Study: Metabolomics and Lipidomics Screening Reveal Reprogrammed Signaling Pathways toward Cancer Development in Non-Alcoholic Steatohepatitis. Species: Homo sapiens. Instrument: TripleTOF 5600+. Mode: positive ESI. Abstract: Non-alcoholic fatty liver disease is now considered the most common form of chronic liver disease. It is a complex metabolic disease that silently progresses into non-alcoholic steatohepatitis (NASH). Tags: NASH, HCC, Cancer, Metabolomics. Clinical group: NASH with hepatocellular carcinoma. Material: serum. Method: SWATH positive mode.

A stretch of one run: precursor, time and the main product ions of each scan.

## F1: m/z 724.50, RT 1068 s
719.290 371
714.391 324
711.405 351
710.415 599
709.422 786
705.562 359
704.583 497
703.560 642
701.553 340
701.365 478
535.310 296
534.298 457
387.090 396
184.072 999

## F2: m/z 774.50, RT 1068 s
770.506 91
766.505 120
760.577 191
760.239 88
759.567 650
759.405 83
759.241 105
758.566 999
758.226 133
757.371 137
754.528 77
754.464 95
753.454 212
184.073 626

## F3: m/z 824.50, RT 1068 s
821.526 509
820.526 802
810.449 170
809.601 270
808.583 412
807.575 475
806.564 999
805.580 155
804.567 702
802.553 169
560.318 166
534.298 507
518.323 211
184.074 423

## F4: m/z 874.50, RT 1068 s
871.445 297
869.522 400
865.451 359
861.379 294
859.400 358
852.410 305
851.514 433
797.516 295
796.520 320
560.308 999
544.516 277
544.328 368
535.306 386
534.297 753

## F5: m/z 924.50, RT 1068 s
914.487 583
912.493 496
911.360 556
909.241 440
908.261 415
901.995 493
901.532 799
694.360 410
692.384 531
561.309 433
560.308 609
534.295 999
472.579 556
470.567 596

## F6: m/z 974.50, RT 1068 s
966.602 393
966.348 360
965.320 293
961.519 407
960.171 421
959.016 291
956.463 291
955.536 275
952.637 323
951.539 389
950.581 454
616.177 563
536.268 268
534.297 999

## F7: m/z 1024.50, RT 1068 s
1022.793 367
1019.361 302
1016.455 266
1015.648 350
1012.697 234
1011.544 299
1010.844 265
1006.677 298
1006.538 366
1006.139 463
1001.549 315
560.308 487
535.296 279
534.300 999

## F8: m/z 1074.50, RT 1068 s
1070.535 199
1068.906 206
1068.550 181
1067.645 154
1060.625 138
1058.658 181
1058.474 233
1057.525 171
1054.403 240
1052.677 197
1051.455 206
560.315 187
536.313 215
534.298 999

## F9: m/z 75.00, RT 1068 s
73.067 59
72.082 54
72.045 91
69.044 193
61.043 62
61.029 50
60.081 41
60.047 91
59.050 999
56.049 52
55.054 63
54.004 47
53.040 54
53.003 117

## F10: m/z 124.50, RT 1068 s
119.088 154
118.086 999
114.088 110
107.076 94
93.058 105
91.055 185
78.041 91
77.038 147
73.065 120
72.081 133
65.039 218
59.072 200
59.049 239
58.065 685

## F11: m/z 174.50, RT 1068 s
170.093 364
165.088 244
162.111 280
158.153 999
158.092 413
149.019 751
135.100 256
135.042 833
133.064 328
130.067 318
121.101 242
93.065 224
73.064 257
57.070 229

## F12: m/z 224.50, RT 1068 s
221.148 61
220.179 69
217.107 74
207.161 70
205.157 229
193.155 108
180.144 189
179.142 999
165.055 62
159.065 70
149.023 211
131.087 61
123.078 163
119.084 62
